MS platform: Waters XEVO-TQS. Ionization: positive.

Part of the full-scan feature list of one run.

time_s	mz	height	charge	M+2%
564	757.385	6.0e7	-	-
564	758.409	6.0e7	-	-
564	758.857	5.6e7	-	-
564	759.305	5.4e7	-	-
564	758.985	5.3e7	-	-
564	759.369	5.3e7	-	-
564	759.241	5.3e7	-	-
564	759.497	5.1e7	-	-
564	759.561	5.1e7	-	-
564	759.049	4.9e7	-	-
564	759.625	4.9e7	-	-
564	759.945	4.8e7	-	-
564	760.009	4.6e7	-	-
564	760.137	3.8e7	-	-
564	760.329	3.5e7	-	-
564	760.393	3.2e7	-	-
564	757.193	3.0e7	-	-
564	760.777	2.8e7	-	-
564	760.457	2.7e7	-	-
564	760.649	2.6e7	-	-
564	760.521	2.6e7	-	-
564	760.713	2.5e7	-	-
564	760.841	2.4e7	-	-
564	760.969	2.3e7	-	-
564	761.033	2.3e7	-	-
564	761.161	2.1e7	-	-
564	761.097	2.0e7	-	-
564	761.225	1.7e7	-	-
564	761.289	1.6e7	-	-
564	798.796	1.5e7	-	-
564	516.597	1.4e7	-	-
564	798.668	1.4e7	-	-
564	516.661	1.3e7	-	-
564	798.860	1.2e7	-	-
564	798.604	1.2e7	-	-
564	798.924	1.2e7	-	-
564	798.412	1.2e7	-	-
564	798.348	1.2e7	-	-
564	798.476	1.2e7	-	-
564	799.052	1.1e7	-	-
564	487.923	9.0e6	-	-
567	541.815	9.9e6	-	-
571	831.951	4.4e7	-	-
571	831.695	4.4e7	-	-
571	831.823	4.3e7	-	-
571	831.887	4.1e7	-	-
571	831.631	4.0e7	-	-
571	832.207	4.0e7	-	-
571	832.015	4.0e7	-	-
571	832.399	3.9e7	-	-
571	831.759	3.9e7	-	-
571	831.567	3.8e7	-	-
571	831.503	3.8e7	-	-
571	832.463	3.7e7	-	-
571	832.591	3.7e7	-	-
571	832.655	3.7e7	-	-
571	831.439	3.7e7	-	-
571	832.143	3.6e7	-	-
571	832.079	3.6e7	-	-
571	832.527	3.5e7	-	-
571	832.783	3.5e7	-	-
571	832.847	3.5e7	-	-
571	832.271	3.5e7	-	-
571	832.335	3.5e7	-	-
571	832.975	3.4e7	-	-
571	832.719	3.4e7	-	-
571	833.487	3.3e7	-	-
571	831.375	3.2e7	-	-
571	833.231	3.2e7	-	-
571	832.911	3.1e7	-	-
571	833.359	3.1e7	-	-
571	833.679	3.1e7	-	-
571	833.743	3.0e7	-	-
571	833.039	3.0e7	-	-
571	833.103	3.0e7	-	-
571	833.615	3.0e7	-	-
571	833.295	3.0e7	-	-
571	833.807	2.9e7	-	-
571	833.551	2.9e7	-	-
571	833.871	2.9e7	-	-
571	831.311	2.8e7	-	-
571	833.167	2.8e7	-	-
571	833.423	2.7e7	-	-
571	833.935	2.6e7	-	-
571	833.999	2.6e7	-	-
571	834.191	2.4e7	-	-
571	834.063	2.4e7	-	-
571	831.247	2.4e7	-	-
571	834.127	2.3e7	-	-
571	834.319	1.9e7	-	-
571	834.511	1.9e7	-	-
571	834.575	1.9e7	-	-
571	834.255	1.8e7	-	-
571	834.383	1.8e7	-	-
571	834.639	1.8e7	-	-
571	834.447	1.7e7	-	-
571	834.767	1.6e7	-	-
571	834.703	1.6e7	-	-
571	542.007	1.6e7	-	-
571	831.182	1.6e7	-	-
571	834.895	1.6e7	-	-
571	542.135	1.6e7	-	-
571	834.831	1.5e7	-	-
571	541.879	1.5e7	-	-
571	834.959	1.5e7	-	-
571	542.263	1.4e7	-	-
571	542.071	1.4e7	-	-
571	542.327	1.4e7	-	-
571	542.391	1.3e7	-	-
571	542.519	1.2e7	-	-
571	542.583	9.6e6	-	-
574	542.199	1.4e7	-	-
574	541.943	1.4e7	-	-
577	571.386	1.5e7	-	-
577	542.455	1.2e7	-	-
580	569.978	3.3e7	-	-
580	570.682	2.0e7	-	-
580	570.874	1.8e7	-	-
580	571.002	1.7e7	-	-
580	571.130	1.6e7	-	-
580	571.066	1.5e7	-	-
580	571.450	1.4e7	-	-
580	571.514	1.4e7	-	-
583	570.810	1.6e7	-	-
583	571.258	1.6e7	-	-
583	571.194	1.6e7	-	-
583	569.722	1.5e7	-	-
583	571.322	1.5e7	-	-
583	571.578	1.1e7	-	-
583	750.920	9.5e6	-	-
590	841.935	1.4e7	-	-
590	841.999	1.3e7	-	-
593	842.063	1.4e7	-	-
593	842.127	1.4e7	-	-
593	842.191	1.3e7	-	-
593	754.120	1.3e7	-	-
593	753.800	1.2e7	-	-
596	768.329	1.6e7	-	-
596	754.184	1.4e7	-	-
596	753.992	1.3e7	-	-
596	754.056	1.2e7	-	-
596	686.595	1.2e7	-	-
596	753.928	1.1e7	-	-
599	768.137	1.4e7	-	-
599	768.202	1.3e7	-	-
599	768.073	1.3e7	-	-
599	768.266	1.3e7	-	-
602	782.219	1.7e7	-	-
602	782.603	1.2e7	-	-
602	686.659	1.2e7	-	-
605	796.300	2.0e7	-	-
605	782.091	1.7e7	-	-
605	782.283	1.7e7	-	-
605	782.347	1.7e7	-	-
605	782.155	1.6e7	-	-
605	782.027	1.5e7	-	-
605	782.539	1.4e7	-	-
605	781.899	1.3e7	-	-
605	781.835	1.3e7	-	-
605	781.963	1.2e7	-	-
605	834.191	1.2e7	-	-
605	833.871	1.2e7	-	-
609	796.108	2.1e7	-	-
609	796.172	1.9e7	-	-
609	796.556	1.9e7	-	-
609	782.411	1.7e7	-	-
609	796.684	1.7e7	-	-
609	796.620	1.5e7	-	-
609	782.475	1.5e7	-	-
609	796.748	1.3e7	-	-
612	796.236	2.2e7	-	-
612	796.364	2.1e7	-	-
612	796.428	2.0e7	-	-
612	796.044	1.8e7	-	-
612	796.492	1.8e7	-	-
612	795.916	1.8e7	-	-
612	795.852	1.5e7	-	-
612	809.997	1.5e7	-	-
612	796.876	1.3e7	-	-
612	797.644	1.3e7	-	-
612	536.695	1.2e7	-	-
612	797.068	1.2e7	-	-
612	537.015	1.2e7	-	-
612	686.787	1.2e7	-	-
615	795.980	1.9e7	-	-
615	810.445	1.8e7	-	-
615	810.125	1.8e7	-	-
615	810.317	1.7e7	-	-
615	810.061	1.6e7	-	-
615	810.509	1.6e7	-	-
615	809.869	1.5e7	-	-
615	810.637	1.3e7	-	-
615	796.812	1.3e7	-	-
615	797.452	1.2e7	-	-
615	797.196	1.2e7	-	-
615	797.708	1.2e7	-	-
615	824.334	1.2e7	-	-
615	796.940	1.1e7	-	-
615	824.014	1.1e7	-	-
615	824.462	1.1e7	-	-
615	686.531	1.1e7	-	-
618	810.253	1.9e7	-	-
618	810.381	1.8e7	-	-
618	810.189	1.7e7	-	-
618	810.573	1.4e7	-	-
618	810.701	1.2e7	-	-
618	709.637	1.1e7	-	-
618	534.263	9.8e6	-	-
621	809.933	1.5e7	-	-
621	824.206	1.4e7	-	-
621	536.951	1.1e7	-	-
624	535.415	1.5e7	-	-
624	824.078	1.2e7	-	-
624	537.079	1.1e7	-	-
624	536.375	1.1e7	-	-
624	536.759	1.1e7	-	-
628	536.119	1.4e7	-	-
628	621.950	1.2e7	-	-
628	536.567	1.1e7	-	-
634	612.093	1.5e7	-	-
634	536.823	1.1e7	-	-
637	621.886	1.1e7	-	-
637	578.298	9.6e6	-	-
640	535.671	1.8e7	-	-
640	577.658	1.1e7	-	-
640	533.815	1.1e7	-	-
640	534.199	1.0e7	-	-
640	533.687	1.0e7	-	-
643	535.991	1.7e7	-	-
643	535.479	1.5e7	-	-
643	621.822	1.1e7	-	-
647	541.943	9.9e6	-	-
650	535.351	1.4e7	-	-
650	666.049	1.1e7	-	-
653	533.879	1.1e7	-	-
653	686.595	1.0e7	-	-
653	832.207	9.0e6	-	-
656	536.311	1.2e7	-	-
656	686.723	1.1e7	-	-
656	686.851	1.1e7	-	-
659	832.271	1.0e7	-	-
659	542.455	9.9e6	-	-
666	571.258	9.2e6	-	-
672	536.247	1.3e7	-	-
675	430.062	9.3e6	-	-
675	536.503	8.6e6	-	-
678	612.349	1.1e7	-	-
678	534.071	1.0e7	-	-
678	460.593	9.9e6	-	-
678	665.985	9.8e6	-	-
678	388.715	9.8e6	-	-
678	389.035	9.8e6	-	-
678	832.079	9.4e6	-	-
688	621.950	1.1e7	-	-
688	760.201	9.9e6	-	-
688	760.265	9.7e6	-	-
688	710.149	9.0e6	-	-
688	571.130	8.9e6	-	-
688	534.199	8.6e6	-	-
694	612.285	1.4e7	-	-
694	430.190	1.2e7	-	-
694	570.938	1.0e7	-	-
694	686.979	9.7e6	-	-
697	389.163	1.1e7	-	-
697	831.823	1.1e7	-	-
697	401.644	9.6e6	-	-
700	430.126	1.0e7	-	-
700	709.637	9.7e6	-	-
700	267.681	9.6e6	-	-
700	429.998	9.3e6	-	-
704	402.540	9.6e6	-	-
704	750.856	9.5e6	-	-
707	612.157	1.4e7	-	-
707	612.221	1.3e7	-	-
707	686.851	1.0e7	-	-
707	831.951	9.2e6	-	-
710	831.631	1.1e7	-	-
710	686.915	1.0e7	-	-
710	831.503	8.9e6	-	-
713	686.467	1.2e7	-	-
713	334.759	1.1e7	-	-
713	430.062	1.0e7	-	-
713	536.951	9.1e6	-	-
719	760.137	1.0e7	-	-
719	488.563	1.0e7	-	-
719	536.631	9.2e6	-	-
719	750.536	9.1e6	-	-
719	760.201	9.0e6	-	-
723	571.002	9.6e6	-	-
723	832.079	9.3e6	-	-
723	687.107	8.8e6	-	-
726	609.213	1.2e7	-	-
726	430.318	1.1e7	-	-
726	389.291	9.8e6	-	-
726	536.375	9.8e6	-	-
729	326.502	1.1e7	-	-
729	541.879	1.0e7	-	-
729	832.207	1.0e7	-	-
732	388.907	1.0e7	-	-
732	388.779	9.6e6	-	-
732	325.734	9.1e6	-	-
735	388.715	1.1e7	-	-
735	541.943	1.0e7	-	-
735	571.258	9.6e6	-	-
735	750.600	9.5e6	-	-
738	457.521	1.7e7	-	-
738	430.254	1.0e7	-	-
742	389.163	1.1e7	-	-
742	570.938	9.8e6	-	-
742	571.386	9.6e6	-	-
742	710.085	8.4e6	-	-
745	388.843	9.4e6	-	-
751	750.664	1.0e7	-	-
751	686.723	9.8e6	-	-
751	571.130	8.5e6	-	-
754	430.190	9.9e6	-	-
757	362.793	9.5e6	-	-
757	326.566	8.3e6	-	-
760	750.920	9.4e6	-	-
767	388.971	9.6e6	-	-
767	429.998	8.5e6	-	-
776	430.382	9.6e6	-	-
776	751.048	9.0e6	-	-
779	516.725	1.0e7	-	-
779	389.355	9.2e6	-	-
779	759.945	7.4e6	-	-
783	429.934	9.8e6	-	-
783	542.583	8.8e6	-	-
786	388.715	1.1e7	-	-
786	388.779	9.7e6	-	-
789	267.681	8.5e6	-	-
795	570.874	8.3e6	-	-
798	570.938	9.6e6	-	-
808	541.943	1.1e7	-	-
808	687.043	1.0e7	-	-
808	686.275	1.0e7	-	-
811	570.810	1.0e7	-	-
811	759.881	9.3e6	-	-
814	759.433	1.1e7	-	-
814	759.625	9.2e6	-	-
824	571.322	9.2e6	-	-
827	541.879	1.1e7	-	-
827	571.130	8.8e6	-	-
830	402.540	1.0e7	-	-
830	571.258	8.7e6	-	-
833	571.450	9.1e6	-	-
836	335.015	8.1e6	-	-
836	198.748	8.0e6	-	-
846	542.519	9.0e6	-	-
849	267.681	9.0e6	-	-
849	759.817	8.6e6	-	-
855	198.940	8.8e6	-	-
855	612.157	8.7e6	-	-
855	199.132	7.9e6	-	-
859	331.431	9.8e6	-	-
859	325.734	8.9e6	-	-
859	430.382	8.7e6	-	-
862	388.715	9.0e6	-	-
862	536.119	7.9e6	-	-
884	759.177	9.0e6	-	-
